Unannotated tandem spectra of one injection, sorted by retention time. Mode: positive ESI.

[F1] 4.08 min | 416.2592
(71.0373,6),
(85.0557,7),
(89.0154,66),
(90.0185,6),
(97.0214,3),
(97.0598,3),
(107.0306,9),
(109.0241,3),
(109.0599,4),
(113.0954,3),
(121.0622,5),
(123.0425,5),
(123.0777,3),
(124.9527,8),
(131.0522,3),
(133.0499,39),
(134.0552,5),
(140.0744,4),
(142.9650,3),
(149.0615,2),
(151.0634,100),
(152.0682,11),
(169.1635,5),
(170.1691,2),
(185.0683,2),
(253.0891,5),
(257.2244,6),
(319.2694,42),
(320.2716,9),
(341.2527,48),
(363.1653,2),
(368.1126,4),
(369.1158,4),
(397.1544,8),
(413.3157,25),
(414.3171,17)

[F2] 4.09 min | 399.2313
(71.0377,3),
(85.0565,17),
(86.0594,2),
(89.0153,77),
(90.0189,5),
(97.0610,3),
(99.0745,3),
(107.0305,8),
(109.0609,2),
(113.0922,3),
(124.9525,5),
(127.1121,3),
(133.0504,34),
(134.0536,4),
(137.0978,2),
(142.9664,3),
(151.0639,100),
(152.0677,7),
(153.0656,2),
(169.1649,3),
(200.2101,2),
(286.1772,2),
(319.2695,16)

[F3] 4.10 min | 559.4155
(85.0566,1),
(89.0155,12),
(111.0765,1),
(124.0443,1),
(133.0503,15),
(134.0544,1),
(144.0433,3),
(166.0603,2),
(177.0835,9),
(178.0878,1),
(221.1153,2),
(270.2242,2),
(283.1584,2),
(289.1436,1),
(333.1736,3),
(341.2534,2),
(375.1911,1),
(377.2043,4),
(419.2196,1),
(421.2307,2),
(427.2962,1),
(525.2876,2),
(559.4160,100)

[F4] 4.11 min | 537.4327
(71.0366,5),
(72.9797,6),
(80.0087,9),
(85.0561,13),
(86.9995,8),
(89.0155,83),
(102.0252,10),
(115.0378,6),
(123.0416,6),
(124.0472,7),
(133.0500,100),
(134.0524,7),
(144.0435,8),
(151.0637,5),
(166.0600,6),
(175.0673,5),
(177.0830,42),
(221.1144,15),
(283.1588,6),
(289.1429,5),
(319.2696,5),
(333.1773,11),
(341.2550,27),
(375.1880,6),
(377.2042,17),
(421.2275,9),
(481.2557,5),
(525.2847,10)

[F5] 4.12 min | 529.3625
(71.0363,6),
(85.0566,5),
(89.0151,80),
(117.0518,11),
(124.0446,6),
(132.0648,6),
(133.0503,100),
(134.0551,9),
(144.0425,7),
(166.0593,9),
(177.0830,52),
(178.0858,10),
(221.1141,18),
(239.1264,7),
(253.0862,6),
(283.1568,10),
(289.1459,10),
(333.1751,35),
(341.2514,8),
(377.2034,33),
(419.2149,8),
(421.2314,15),
(427.2935,5),
(441.3164,6),
(471.3196,5),
(485.3398,7),
(507.2749,5),
(525.2858,11),
(527.3894,11)

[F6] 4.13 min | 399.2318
(71.0374,8),
(85.0559,12),
(89.0155,70),
(90.0206,4),
(97.0574,2),
(99.0736,3),
(107.0291,8),
(116.0328,7),
(123.0455,4),
(124.9529,8),
(127.1119,4),
(133.0500,32),
(134.0506,8),
(142.9664,5),
(151.0634,100),
(152.0655,4),
(168.9870,3),
(169.1667,3),
(175.0807,2),
(175.1185,3),
(257.2284,4),
(319.2692,17),
(320.2746,4),
(396.3174,11),
(397.3207,13)

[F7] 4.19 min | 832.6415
(85.0564,8),
(87.0001,3),
(89.0156,51),
(90.0190,5),
(97.0585,4),
(111.0781,4),
(113.0924,4),
(117.0517,6),
(131.0352,7),
(133.0502,81),
(134.0543,6),
(151.0654,7),
(155.1470,5),
(169.1638,3),
(175.0673,3),
(177.0832,47),
(178.0865,3),
(219.0995,4),
(221.1149,12),
(225.2353,5),
(265.1466,4),
(269.2654,4),
(309.1756,3),
(313.2947,12),
(319.2693,30),
(320.2717,5),
(336.2945,5),
(341.2538,100),
(342.2578,16),
(357.3268,8),
(421.2150,37),
(422.2191,3),
(437.1818,7),
(815.6185,6),
(816.6195,4),
(832.6442,19)

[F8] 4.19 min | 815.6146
(85.0559,2),
(89.0159,13),
(133.0506,16),
(134.0536,2),
(151.0633,9),
(177.0833,9),
(319.2701,28),
(320.2721,7),
(336.2982,4),
(341.2535,100),
(342.2563,10),
(421.2158,18)

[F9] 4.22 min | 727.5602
(71.0367,4),
(83.0406,4),
(85.0551,8),
(86.9998,6),
(89.0155,64),
(90.0197,6),
(95.0458,3),
(97.0587,5),
(99.0773,5),
(117.0523,11),
(131.0346,7),
(133.0503,100),
(134.0545,8),
(141.1301,6),
(155.1452,4),
(175.0688,3),
(177.0837,50),
(178.0886,3),
(221.1144,8),
(225.2338,7),
(265.1451,4),
(270.2250,16),
(309.1769,3),
(313.2910,9),
(328.1892,3),
(329.2737,3),
(331.2893,5),
(341.2516,30),
(342.2586,5),
(357.3035,5),
(358.3141,3),
(421.2200,4),
(497.2705,3),
(653.5485,3),
(723.4793,3),
(724.4971,6)

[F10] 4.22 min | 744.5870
(71.0381,5),
(83.0387,9),
(85.0558,13),
(87.0003,8),
(89.0157,56),
(97.0589,4),
(99.0738,3),
(100.0786,4),
(107.0284,3),
(111.0776,6),
(113.0925,6),
(117.0525,12),
(131.0323,4),
(133.0503,100),
(134.0543,8),
(141.1290,7),
(150.0758,3),
(155.1483,7),
(175.0672,9),
(177.0832,64),
(178.0877,6),
(221.1146,19),
(222.1219,3),
(225.2314,6),
(265.1460,4),
(269.2673,12),
(309.1730,3),
(313.2944,8),
(341.2546,16),
(357.3228,10),
(371.2262,4),
(459.2701,4),
(595.4810,4),
(727.5562,13),
(728.5645,6),
(744.5850,10)

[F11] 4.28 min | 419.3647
(71.0370,4),
(85.0557,8),
(89.0155,36),
(90.0201,2),
(107.0301,3),
(133.0498,16),
(151.0638,5),
(177.0839,4),
(195.0960,7),
(341.2531,100),
(342.2567,17)

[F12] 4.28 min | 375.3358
(71.0374,18),
(72.0399,3),
(83.0397,2),
(85.0564,31),
(89.0154,100),
(90.0178,3),
(107.0293,6),
(111.0791,3),
(113.0913,2),
(124.0494,4),
(133.0487,19),
(151.0635,34),
(152.0734,4),
(284.9925,3),
(286.9853,2)

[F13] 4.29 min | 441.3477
(89.0158,1),
(133.0490,1),
(142.9044,2),
(195.0952,1),
(214.1569,1),
(242.1897,4),
(243.1924,1),
(270.2253,3),
(341.2528,1),
(363.2353,1),
(439.3328,1),
(441.3478,100)

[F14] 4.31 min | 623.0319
(331.9400,6),
(351.9483,6),
(393.9607,13),
(413.9687,8),
(415.9638,9),
(455.9810,12),
(475.9875,14),
(477.9832,26),
(540.0026,71),
(541.0049,8),
(558.0137,23),
(623.0322,100)

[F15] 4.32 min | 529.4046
(124.0484,1),
(253.0816,2),
(386.2865,1),
(487.2274,1),
(527.3882,31),
(529.4036,100)

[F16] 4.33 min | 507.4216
(85.0542,2),
(89.0149,12),
(93.0259,2),
(95.0436,3),
(107.0461,3),
(109.0593,3),
(111.0415,2),
(123.0434,5),
(123.0774,2),
(124.0506,4),
(125.0578,3),
(133.0496,12),
(135.0813,4),
(143.0714,5),
(151.1168,3),
(159.0850,3),
(177.0804,6),
(195.0938,3),
(219.1097,3),
(253.0833,3),
(311.2788,100),
(312.2817,30),
(313.2835,4),
(326.2934,2),
(327.2947,2),
(341.2504,8),
(342.2534,3),
(385.2827,4),
(419.1691,2),
(429.3027,2),
(437.1411,3),
(439.1401,3),
(455.1474,2),
(460.1529,5),
(488.3543,2),
(505.3275,3)

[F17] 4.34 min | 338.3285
(88.0313,3),
(102.0500,3),
(256.2434,100),
(257.2470,17),
(338.3288,16)

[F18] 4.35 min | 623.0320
(289.9264,4),
(331.9391,8),
(351.9478,5),
(393.9612,15),
(413.9678,11),
(415.9643,9),
(455.9798,15),
(457.9760,5),
(475.9878,16),
(477.9838,31),
(540.0029,78),
(541.0062,9),
(558.0143,25),
(623.0320,100)

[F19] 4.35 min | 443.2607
(71.0368,8),
(85.0558,18),
(89.0157,100),
(90.0190,6),
(97.0606,4),
(99.0748,3),
(107.0297,11),
(113.0930,4),
(121.0618,3),
(123.0428,5),
(124.0487,4),
(124.9535,9),
(133.0500,84),
(134.0551,7),
(142.9045,6),
(142.9692,5),
(151.0642,21),
(169.1650,7),
(170.1698,3),
(177.0833,17),
(195.0959,88),
(196.1004,5),
(197.1004,2),
(213.1956,3),
(258.2338,2),
(270.2229,3),
(363.2996,33),
(364.3026,11),
(441.3486,42)

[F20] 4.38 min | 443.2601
(71.0368,11),
(85.0560,15),
(86.9997,2),
(89.0156,97),
(90.0185,4),
(99.0751,4),
(107.0293,11),
(113.0933,3),
(124.9526,9),
(127.1107,3),
(133.0502,100),
(134.0532,7),
(142.9669,4),
(151.0628,19),
(152.0676,2),
(169.1661,8),
(177.0832,24),
(195.0961,81),
(196.0997,10),
(213.1968,2),
(257.2275,4),
(287.1861,5),
(305.1999,10),
(306.2014,2),
(319.2660,2),
(363.2989,36),
(364.3015,6),
(441.3489,12)

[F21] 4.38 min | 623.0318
(289.9260,4),
(331.9398,8),
(351.9486,6),
(353.9435,4),
(393.9596,15),
(413.9675,11),
(415.9631,10),
(455.9812,15),
(457.9764,5),
(475.9877,17),
(477.9829,32),
(540.0026,79),
(541.0064,10),
(558.0147,27),
(623.0322,100)

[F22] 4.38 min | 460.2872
(71.0368,7),
(85.0561,8),
(89.0155,54),
(90.0198,2),
(99.0768,3),
(107.0298,9),
(113.0944,4),
(124.0507,4),
(124.9524,2),
(127.1110,2),
(133.0499,67),
(134.0533,7),
(142.9664,3),
(151.0635,17),
(169.1656,8),
(177.0838,23),
(195.0960,70),
(196.1000,6),
(213.1963,4),
(257.2280,6),
(301.2575,2),
(319.2635,2),
(363.2991,62),
(364.3033,11),
(385.2819,100),
(457.3446,4),
(458.3448,4)

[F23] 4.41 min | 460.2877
(71.0382,4),
(85.0554,13),
(89.0157,56),
(90.0184,3),
(97.0583,4),
(99.0745,3),
(107.0294,4),
(113.0943,3),
(124.0487,7),
(124.9523,3),
(127.1121,2),
(133.0500,70),
(134.0528,4),
(151.0634,12),
(169.1667,8),
(177.0831,20),
(195.0961,76),
(196.1003,6),
(213.1997,3),
(256.2082,4),
(257.2130,5),
(270.2212,4),
(271.2274,6),
(298.2565,2),
(299.2598,4),
(363.2987,55),
(364.3015,16),
(365.3077,2),
(385.2824,100),
(457.3440,4),
(458.3466,2)

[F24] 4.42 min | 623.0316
(289.9260,7),
(329.9434,4),
(331.9398,8),
(333.9347,4),
(351.9472,6),
(353.9439,4),
(393.9617,17),
(413.9671,13),
(415.9624,12),
(455.9816,15),
(457.9778,6),
(475.9877,17),
(477.9837,30),
(540.0029,86),
(541.0056,10),
(558.0141,30),
(620.4114,23),
(620.9130,25),
(621.4134,9),
(623.0317,100)

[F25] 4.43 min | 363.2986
(71.0378,13),
(81.0247,8),
(83.0396,41),
(85.0558,21),
(89.0155,100),
(93.0267,7),
(95.0424,16),
(97.0221,14),
(97.0584,23),
(100.0331,23),
(107.0307,11),
(109.0611,11),
(111.0397,9),
(111.0775,29),
(114.0522,19),
(121.0633,18),
(122.0672,7),
(125.0575,15),
(128.0698,15),
(133.0498,58),
(135.0827,28),
(139.0769,9),
(142.0903,8),
(149.0989,7),
(151.0623,6),
(153.0939,11),
(163.1158,7),
(177.0848,7),
(177.1314,15),
(195.0965,11),
(209.1638,7),
(240.2485,9),
(247.2216,7),
(265.2330,9),
(282.2608,32),
(283.2640,23)

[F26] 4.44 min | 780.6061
(89.0157,12),
(133.0503,18),
(151.0641,3),
(169.1647,3),
(177.0825,8),
(195.0961,37),
(196.0991,3),
(257.2271,4),
(338.3272,3),
(363.2986,100),
(364.3025,21),
(365.3062,2),
(385.2805,4)

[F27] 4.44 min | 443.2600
(71.0371,7),
(85.0563,14),
(86.0593,3),
(89.0156,100),
(90.0192,7),
(107.0302,13),
(111.0775,3),
(113.0933,4),
(124.9524,9),
(127.1115,3),
(133.0501,93),
(134.0533,8),
(142.9662,4),
(151.0632,18),
(152.0666,2),
(169.1642,9),
(170.1677,2),
(177.0828,22),
(195.0960,85),
(196.0995,7),
(213.1970,4),
(257.2285,3),
(319.2721,2),
(363.2986,32),
(364.3031,9),
(441.3512,3)

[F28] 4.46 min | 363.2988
(71.0371,15),
(79.0067,7),
(83.0402,8),
(85.0562,40),
(89.0155,100),
(93.0265,9),
(97.0221,9),
(97.0582,7),
(100.0332,8),
(109.0241,3),
(111.0412,9),
(111.0792,4),
(117.0543,4),
(122.0645,4),
(123.0372,3),
(124.0496,7),
(128.0711,5),
(133.0502,36),
(134.0542,5),
(135.0797,10),
(137.0942,4),
(138.1023,4),
(149.1020,8),
(151.0633,14),
(163.1147,5),
(177.0803,8),
(195.0962,7),
(205.1680,4),
(247.2231,8),
(264.2506,9),
(282.2609,7),
(334.3001,8),
(361.2331,9)

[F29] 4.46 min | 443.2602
(71.0371,9),
(85.0564,17),
(89.0156,100),
(90.0190,4),
(97.0577,3),
(107.0300,11),
(113.0938,4),
(124.9536,12),
(133.0501,89),
(134.0540,7),
(142.9662,5),
(151.0636,17),
(169.1648,9),
(177.0838,26),
(178.0854,3),
(195.0960,83),
(196.0989,9),
(213.1965,4),
(257.2274,5),
(363.2983,31),
(364.3006,8),
(441.3465,3)

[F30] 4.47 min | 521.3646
(80.0073,5),
(85.0556,10),
(87.0002,5),
(89.0155,58),
(97.0588,5),
(113.0206,4),
(117.0532,5),
(124.0466,7),
(133.0503,63),
(134.0540,4),
(155.0683,6),
(166.0590,7),
(177.0829,43),
(195.0988,7),
(221.1147,13),
(283.1592,7),
(289.1461,5),
(333.1722,10),
(363.2978,18),
(375.1857,5),
(377.2039,16),
(385.2820,100),
(386.2873,10),
(421.2266,7),
(455.3304,4),
(469.3458,4),
(481.2535,6),
(502.4033,4),
(519.1793,10)

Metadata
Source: Pseudo-nitzschia multistriata
MS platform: impact HD
Extract: methanol; C18 solid phase extraction
Material: culture supernatant (exometabolome)
Study: Pseudo-nitzschia multistriata
Keywords: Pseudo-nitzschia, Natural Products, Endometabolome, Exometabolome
